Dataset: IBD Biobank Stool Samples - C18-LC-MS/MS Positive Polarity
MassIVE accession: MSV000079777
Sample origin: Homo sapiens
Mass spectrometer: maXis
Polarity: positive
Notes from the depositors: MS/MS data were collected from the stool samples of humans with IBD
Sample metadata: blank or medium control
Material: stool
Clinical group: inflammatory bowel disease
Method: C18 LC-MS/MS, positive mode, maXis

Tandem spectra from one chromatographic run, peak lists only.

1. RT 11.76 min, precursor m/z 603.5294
109.1022 5
184.8885 5
196.9804 5
203.9910 6
293.2442 6
314.1620 5
321.2337 8
321.3050 5
321.9323 5
324.2953 6
327.2267 8
333.2753 9
334.2760 5
351.2530 8
562.2351 7
601.4796 6
601.5220 7
603.5302 100

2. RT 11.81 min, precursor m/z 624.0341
331.9508 3
393.9698 5
413.9756 4
415.9733 3
475.9926 3
477.9880 6
540.0045 15
558.0170 5
622.0291 100
624.0333 3

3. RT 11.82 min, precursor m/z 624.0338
455.9861 4
475.9937 3
477.9874 5
540.0053 13
558.0175 5
622.0292 100

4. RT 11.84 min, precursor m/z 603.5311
162.9073 5
181.1615 6
233.0959 5
279.0741 6
322.2466 9
327.2292 7
328.2455 5
333.2794 13
334.2835 8
335.2786 5
350.2668 7
365.1687 6
460.3607 7
488.6581 6
509.2366 6
522.6824 5
601.5030 6
603.5295 100

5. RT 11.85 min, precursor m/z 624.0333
393.9688 3
413.9750 3
475.9937 3
477.9898 5
540.0051 14
558.0162 5
622.0292 100
624.0333 3

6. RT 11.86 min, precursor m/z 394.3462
109.8760 8
134.0966 14
150.0280 8
156.9849 8
157.0222 8
167.0418 7
170.9962 9
176.9817 13
179.0381 8
180.1516 8
187.1061 8
189.0099 7
191.0117 10
259.0976 7
261.2283 7
323.2594 8
351.1938 7
394.3464 100

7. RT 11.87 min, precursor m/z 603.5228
133.8625 6
175.0054 6
190.9955 5
228.0854 6
293.2378 8
301.1475 10
321.2357 5
322.2353 5
327.2242 9
333.2665 28
334.2729 5
335.2861 6
345.8863 5
346.1673 5
349.1843 5
435.3493 5
601.5046 7
603.5244 100

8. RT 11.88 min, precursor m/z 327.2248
61.9027 10
115.9722 12
117.0923 10
124.0830 10
145.0621 11
159.1119 9
162.9078 9
165.1123 13
167.0771 9
185.1295 9
208.9813 13
243.2306 13
256.2531 21
285.2768 20
286.2794 9
293.2797 10
309.1404 12
327.2240 100

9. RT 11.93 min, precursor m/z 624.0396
393.9752 4
413.9811 3
455.9922 3
475.9962 3
477.9923 7
540.0120 15
558.0209 4
622.0355 100

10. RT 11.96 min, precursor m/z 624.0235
393.9656 4
477.9816 5
539.9987 11
558.0067 5
622.0204 100

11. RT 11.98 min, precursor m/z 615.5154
162.8980 11
184.8838 15
207.9425 12
233.1110 11
242.9113 11
306.2374 11
314.3303 13
329.2300 53
330.2334 21
333.2679 35
337.1687 11
371.2196 13
377.6970 12
379.3250 13
396.4037 12
443.9332 13
613.4992 96
615.5189 100

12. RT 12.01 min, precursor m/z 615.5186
237.1020 11
247.1350 11
255.0563 12
303.2162 14
311.1826 11
327.2246 13
329.2275 10
329.2790 11
331.2600 10
333.2739 18
336.1132 11
346.7754 11
417.1956 11
436.1844 10
547.1785 13
586.3837 10
613.5012 67
615.5209 100

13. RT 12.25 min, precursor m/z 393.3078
115.9837 6
134.1009 6
143.0096 7
149.0274 100
150.0319 12
151.0336 6
158.9950 13
177.0093 8
181.0600 6
187.0365 5
189.0090 8
214.8412 5
254.9041 5
285.3033 5
313.1747 8
331.1848 7
339.1324 6
391.2976 11

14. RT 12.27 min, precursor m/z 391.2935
119.9889 5
125.0114 6
134.1016 5
143.1119 5
149.0274 100
150.0285 11
154.1781 6
162.9087 5
163.1510 5
181.1351 7
185.0782 5
199.0314 6
209.1199 5
223.9982 5
281.1873 6
341.9058 5
349.2443 5
389.3549 9

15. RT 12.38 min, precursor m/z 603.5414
109.1042 3
161.1011 3
168.8674 3
283.1314 3
293.2488 4
327.2337 4
333.2826 14
334.2850 3
351.2891 3
370.1641 2
377.7982 3
414.2807 4
445.4278 3
515.2422 2
515.6574 3
601.5201 6
601.5909 3
603.5413 100

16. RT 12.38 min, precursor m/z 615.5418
111.1254 6
113.1017 8
143.0885 7
207.2097 8
209.8505 7
292.7610 10
303.2408 9
306.2494 16
321.1183 7
331.2683 13
332.2715 10
333.2796 26
355.0021 6
440.7374 7
443.9733 6
477.4474 7
613.5251 56
615.5393 100

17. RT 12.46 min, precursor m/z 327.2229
149.1308 9
158.9633 8
181.1503 8
186.2176 8
186.8746 8
187.2144 8
192.8692 13
194.8765 8
208.1594 8
215.8854 13
224.1331 8
230.8629 8
232.8825 8
245.0246 8
284.2902 8
325.2111 11
325.3134 10
327.2234 100

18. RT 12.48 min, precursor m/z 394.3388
99.0810 4
134.0928 9
149.0213 11
156.9784 6
159.9774 4
160.9594 4
173.0111 4
174.9908 7
176.9876 8
178.0496 4
184.0689 12
189.0020 4
199.0172 7
323.2524 7
349.2332 5
350.1789 5
355.1960 5
394.3387 100

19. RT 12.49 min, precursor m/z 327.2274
139.1093 5
163.1502 5
187.1515 6
210.8845 7
212.8919 8
215.8932 6
229.8860 7
230.8627 6
233.8993 6
234.8993 6
235.8907 7
238.8719 6
240.2656 6
242.9785 5
251.9126 7
284.3011 7
325.2125 9
327.2273 100

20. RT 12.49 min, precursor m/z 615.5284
133.0852 6
140.0675 6
162.9040 6
227.9252 6
266.2694 7
283.2825 6
303.2227 6
305.2457 9
315.0352 6
322.6806 6
327.2240 7
331.2557 15
333.2762 23
379.9141 6
445.1707 7
483.3317 7
613.5120 91
615.5287 100

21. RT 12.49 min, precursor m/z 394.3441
134.0951 11
149.0238 11
150.0220 4
155.0129 3
171.9542 3
172.9890 4
173.0049 3
174.9901 3
184.0751 6
185.0075 5
189.0040 4
308.8669 3
315.8578 4
322.2535 4
323.2588 6
326.2467 3
337.1686 3
394.3441 100

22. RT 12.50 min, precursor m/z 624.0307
393.9676 3
475.9901 4
477.9868 5
540.0024 16
558.0131 5
622.0269 100
624.0312 3

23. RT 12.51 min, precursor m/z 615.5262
154.9633 5
163.1476 7
284.8143 5
301.1312 6
303.2292 7
305.2424 8
306.2418 5
322.8018 5
327.2777 5
333.2739 19
334.2729 5
337.1128 5
345.2312 5
421.7777 6
443.1345 6
610.3575 5
613.5129 89
615.5270 100

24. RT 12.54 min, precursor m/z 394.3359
106.0615 1
115.9602 2
131.0035 1
134.0929 16
135.0979 2
141.0167 2
143.0992 1
149.0200 2
167.0375 2
170.9932 2
174.9855 2
181.0848 2
199.0223 2
217.1342 2
322.2485 3
323.2500 5
324.2528 3
394.3371 100

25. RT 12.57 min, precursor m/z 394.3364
106.0587 2
121.0623 2
134.0928 16
135.0967 5
142.9993 3
149.0196 5
150.0257 3
158.9906 3
170.8889 2
174.9838 3
187.0145 2
188.9990 3
206.1109 3
322.2449 2
323.2545 6
331.1677 2
392.0313 2
394.3358 100

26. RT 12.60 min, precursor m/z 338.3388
96.0779 9
102.0883 10
109.0995 8
121.0640 8
126.0890 8
126.9655 8
131.0905 9
137.1281 9
145.0079 9
150.9780 10
159.1204 7
163.1473 7
179.1087 8
242.2132 8
270.2374 8
288.1267 8
295.1567 10
338.3390 100

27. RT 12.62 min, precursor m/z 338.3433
95.0845 11
105.0718 11
106.0644 10
109.1033 10
128.1079 11
169.1013 10
175.1434 14
184.2206 11
203.1168 10
205.0023 12
253.0835 10
265.1197 11
270.2842 9
271.7600 16
284.3178 20
293.1262 13
320.3398 9
338.3434 100

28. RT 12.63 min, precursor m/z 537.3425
126.0263 14
211.1553 16
239.0043 14
263.0878 14
270.9185 14
282.2819 27
282.9586 18
319.7979 23
336.8002 27
337.2023 24
363.7930 23
373.2279 14
449.2911 70
450.2865 25
453.7823 21
454.2948 15
535.3290 17
537.3443 100

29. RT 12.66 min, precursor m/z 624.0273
475.9879 4
477.9854 4
540.0020 13
558.0115 4
622.0242 100

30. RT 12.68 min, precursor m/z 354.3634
98.0325 5
102.0897 5
104.0986 5
146.0196 5
156.1354 5
158.1530 9
179.0258 4
214.0639 5
214.2123 6
271.1549 5
284.2871 26
284.3452 6
285.2897 14
295.2950 5
310.2983 5
332.8073 5
352.3474 13
354.3633 100

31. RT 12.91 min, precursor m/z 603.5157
196.9894 3
228.9929 3
241.1672 3
265.2462 3
269.2137 3
284.7939 3
317.1631 4
322.2810 3
328.2230 3
333.2654 19
334.2715 3
447.2480 4
522.9232 4
552.2316 3
600.4315 3
601.4047 4
601.4933 3
603.5157 100

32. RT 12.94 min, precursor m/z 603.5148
109.0994 3
216.0192 3
219.2036 3
237.0239 3
263.1588 3
264.2563 3
327.2139 4
333.2687 11
334.2742 7
334.3930 4
377.2891 3
403.7426 3
433.6900 3
522.9455 3
557.4011 3
601.3325 3
601.3690 3
603.5165 100

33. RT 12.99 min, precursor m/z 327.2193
143.0320 7
158.9564 8
165.1064 8
176.9846 5
186.2154 6
192.8691 8
215.8811 8
232.8494 7
232.8701 7
233.8917 16
236.9836 5
238.8723 6
243.8760 7
246.8734 6
281.0119 5
281.8889 5
325.2002 8
327.2200 100

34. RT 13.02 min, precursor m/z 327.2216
116.9837 5
117.9531 6
192.8653 6
193.8696 7
202.8626 5
213.8724 5
215.8915 7
220.8655 15
230.8579 7
233.8921 8
236.9117 5
238.8712 11
243.8891 5
244.8678 6
251.2479 6
261.8914 8
325.2040 14
327.2219 100

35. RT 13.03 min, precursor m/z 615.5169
115.1079 10
219.0192 9
247.1968 9
273.0932 9
297.1429 9
303.2247 12
305.2390 8
331.2503 13
331.2822 8
419.2107 9
445.3808 9
521.4216 8
550.3340 10
558.0033 9
588.3380 8
613.5012 37
613.6958 9
615.5187 100

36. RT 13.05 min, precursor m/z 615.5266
152.0812 7
203.0678 8
266.2748 8
277.1358 8
289.1021 7
291.2281 10
303.2303 11
305.2411 14
305.2849 9
311.0739 7
312.9910 7
331.2678 12
333.2750 12
335.7999 7
431.2507 7
612.5280 7
613.5082 43
615.5255 100

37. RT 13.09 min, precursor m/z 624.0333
393.9694 3
475.9916 4
477.9897 6
540.0055 13
558.0140 5
622.0287 100

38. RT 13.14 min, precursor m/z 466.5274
130.1616 17
131.0089 14
132.9957 15
137.1353 16
149.0258 17
164.9936 15
185.0121 17
198.1167 14
201.0231 17
281.1920 17
287.1720 16
343.1942 17
352.8069 19
406.4962 20
464.2392 15
464.2873 17
464.3657 16
466.5301 100

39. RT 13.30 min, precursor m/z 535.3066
130.0630 13
158.9687 14
273.7832 17
308.8021 40
318.7824 20
319.7840 17
325.8005 18
336.7899 36
337.7909 18
363.7773 24
381.7892 24
403.3738 14
426.7940 14
453.7635 17
471.7835 27
487.7912 15
489.7888 36
535.3068 100

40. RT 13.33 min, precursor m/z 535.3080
142.9698 12
169.0452 13
283.8204 15
290.7776 12
309.8010 13
316.7720 12
318.7847 65
334.7975 14
336.7912 18
354.8014 12
363.7801 14
385.3394 16
397.2330 12
408.7693 18
426.7805 34
533.3922 13
533.4407 12
535.3085 100

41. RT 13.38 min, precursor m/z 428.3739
159.9675 9
162.1344 9
166.0837 8
167.0277 9
173.1558 11
174.9811 8
207.0652 8
224.7612 11
245.0336 9
261.1815 8
273.0227 8
275.2597 9
302.1568 8
303.1596 8
343.1865 10
381.2689 8
426.1828 9
428.3740 100

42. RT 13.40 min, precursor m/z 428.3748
113.0876 8
132.9921 11
152.0825 10
153.1138 9
166.0938 9
171.0253 10
174.9836 14
198.0133 8
199.0215 9
259.1166 8
294.9458 12
307.1525 8
320.1949 9
334.7765 9
355.8990 8
412.3529 8
426.4656 9
428.3753 100

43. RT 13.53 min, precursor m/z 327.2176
186.2122 11
192.8673 8
205.8757 10
212.8699 9
215.8837 23
216.8804 9
217.8757 9
220.8585 12
228.8882 8
230.8574 14
231.8515 7
238.8727 18
243.8777 20
251.9008 7
257.8795 8
285.2884 9
325.2003 19
327.2172 100

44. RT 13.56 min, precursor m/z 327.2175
115.9606 11
158.9576 9
210.8743 10
215.8783 22
217.8761 12
220.8629 12
230.8581 11
232.8422 6
233.8936 8
235.8884 10
238.8693 12
243.8742 9
244.9241 6
256.8781 6
261.8846 12
279.2572 6
325.2016 7
327.2167 100

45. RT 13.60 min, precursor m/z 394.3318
119.0922 10
134.0917 12
145.0131 10
154.9935 15
157.0070 13
158.9649 19
158.9937 10
174.9870 16
188.9964 14
199.0241 11
213.0105 17
225.1513 10
261.0878 10
313.1580 14
323.2486 15
349.2179 10
359.2023 14
394.3352 100

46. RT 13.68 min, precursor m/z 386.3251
91.0480 9
109.0986 8
121.1093 8
135.1137 8
152.9931 8
176.9821 7
178.9789 9
191.0986 7
267.1576 7
303.2870 9
339.1732 10
343.2096 8
369.2662 9
371.2474 7
371.7416 8
376.7057 8
382.8998 7
386.3282 100

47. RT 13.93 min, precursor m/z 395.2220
86.8801 53
134.0881 82
142.9948 69
154.9837 53
170.9966 100
172.9899 60
174.0057 53
174.9801 53
183.0330 62
184.9770 88
188.9968 93
211.0083 53
285.2132 59
327.2165 77
349.2199 58
379.1968 58
393.3455 56
395.2193 54

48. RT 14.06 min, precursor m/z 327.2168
98.9610 12
115.9585 10
185.8724 8
186.2135 12
192.8667 9
194.8623 16
204.8527 9
215.8835 18
217.8774 11
232.8628 10
233.8914 9
238.8657 17
243.8779 12
261.8870 19
263.8817 14
325.2065 11
325.2426 8
327.2159 100

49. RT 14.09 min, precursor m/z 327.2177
115.9622 7
187.2163 11
194.1715 7
194.8632 7
202.8554 7
204.8527 7
212.8769 9
215.8806 8
217.8801 6
224.8585 7
230.8541 7
232.8568 12
233.8911 9
235.8828 12
238.8679 8
261.8820 12
282.2708 6
327.2164 100

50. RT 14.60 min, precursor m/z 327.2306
98.9627 13
115.9675 17
116.9698 15
117.9644 13
192.8781 16
194.8690 13
203.8832 11
212.8790 17
215.8886 30
217.8882 11
228.8974 18
233.8991 30
238.8775 14
243.8821 24
251.9074 12
261.8925 14
325.2130 22
327.2316 100

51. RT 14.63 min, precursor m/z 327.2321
115.9649 17
117.9583 9
160.9939 8
192.8721 13
210.8793 7
215.8928 24
219.8830 13
220.8718 14
220.9011 7
223.8653 10
230.8677 10
235.9006 20
243.8865 12
256.8948 12
261.8982 10
263.8944 9
325.2126 7
327.2307 100

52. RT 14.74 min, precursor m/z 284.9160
115.9662 96
117.9618 25
192.8764 83
194.8708 32
202.8708 53
210.8885 100
212.8816 33
215.8935 36
217.8929 24
220.8727 47
222.8690 26
228.9010 35
230.8713 44
233.9034 44
234.9055 25
235.9010 46
238.8830 37
243.8863 25

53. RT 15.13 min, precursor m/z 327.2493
115.9700 11
192.8843 10
210.9013 9
215.9026 17
219.8918 9
222.8820 14
228.9064 13
230.8808 14
231.8851 9
233.9142 10
234.9156 12
235.9116 13
240.8838 18
243.9019 9
246.8947 12
256.9082 11
261.9123 15
327.2477 100

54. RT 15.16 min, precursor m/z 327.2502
115.9724 10
192.8831 12
210.8904 16
211.9028 10
215.9047 14
217.8983 9
220.8813 10
222.8758 12
233.9154 20
235.9105 18
238.8921 13
240.8930 10
243.8991 24
244.9100 13
251.9320 8
261.9161 12
325.2315 32
327.2493 100

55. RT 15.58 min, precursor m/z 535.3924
82.0515 13
221.0275 10
229.1181 11
233.1072 9
262.8897 10
310.1315 9
318.8366 12
322.0162 11
335.8490 8
374.1508 10
381.8484 10
383.8565 9
426.8556 12
471.8781 11
489.8808 17
491.3911 8
508.9243 10
535.3904 100

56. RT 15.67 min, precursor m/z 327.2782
154.0754 10
192.9035 17
194.8979 14
211.9120 16
215.9207 24
217.9193 12
220.8974 17
222.9013 12
228.9252 30
230.8987 16
233.9325 19
235.9276 15
243.9205 15
244.9233 10
245.9141 18
261.9381 11
325.2615 23
327.2767 100

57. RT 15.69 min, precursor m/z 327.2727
181.0866 15
192.8987 28
193.8941 15
202.8917 25
204.8954 12
210.9139 37
212.9067 15
217.9117 16
220.9008 17
230.8903 38
230.9153 14
233.9313 21
235.9254 13
238.9096 13
245.9079 15
261.9252 21
325.2535 24
327.2722 100

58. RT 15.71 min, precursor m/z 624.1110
241.1160 4
249.0078 4
287.9830 6
312.3288 4
331.9992 8
334.9992 4
350.0170 6
403.3798 4
416.0228 10
456.0366 6
457.0483 5
458.0548 4
478.0547 14
540.0786 20
558.0973 6
622.1115 100
622.1882 5
622.2253 4

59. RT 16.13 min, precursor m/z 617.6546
163.1441 6
177.1461 6
195.2084 7
226.2198 7
226.9937 7
239.1270 6
265.2932 6
284.0266 6
290.9734 6
302.0328 6
332.0003 6
332.9173 6
333.3303 15
334.3432 7
377.2092 6
540.1038 7
615.6389 6
617.6537 100

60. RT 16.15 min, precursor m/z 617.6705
121.0087 4
133.1285 5
158.9979 4
288.2201 4
296.0142 5
333.3434 20
334.3378 4
352.0215 6
394.1205 5
456.0803 7
460.9478 4
474.4123 4
478.0777 8
540.1075 12
558.1339 12
615.6110 5
615.6524 8
617.6709 100

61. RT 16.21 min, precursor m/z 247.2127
107.0810 8
124.1096 100
124.1345 3
125.1119 5
148.1137 38
149.1146 4
165.1429 18
166.1457 3

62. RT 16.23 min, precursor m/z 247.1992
107.0738 7
124.1033 100
125.1051 7
148.1063 28
149.1103 4
165.1346 13
189.1395 4

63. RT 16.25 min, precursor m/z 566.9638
51.0184 9
107.1057 7
133.0805 7
158.9849 93
159.9852 8
177.0380 8
181.0464 10
184.9156 23
226.9814 100
227.9836 8
228.9932 8
252.9099 16
309.2309 8
320.9083 20
346.8455 9
388.9192 8
534.4012 9
565.2084 9

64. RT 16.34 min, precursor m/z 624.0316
393.9710 5
413.9775 4
455.9850 4
477.9888 7
540.0059 15
558.0144 5
622.0298 100
622.1002 4

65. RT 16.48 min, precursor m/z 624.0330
393.9694 3
455.9862 3
475.9910 3
477.9890 5
540.0045 12
558.0142 4
622.0290 100

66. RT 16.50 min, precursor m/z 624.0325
393.9689 3
477.9884 5
540.0051 10
558.0146 4
622.0290 100

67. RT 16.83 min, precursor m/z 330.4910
149.0701 16
156.8667 24
172.8615 100
178.8714 17
180.8919 23
190.8716 69
200.8680 23
201.8648 20
202.8706 46
208.8832 75
216.8754 17
218.8682 19
220.8789 42
226.8915 24
246.8580 41
254.8875 17
264.8720 35
265.2459 16

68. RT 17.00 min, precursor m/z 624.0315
477.9882 5
540.0038 11
558.0149 4
622.0291 100
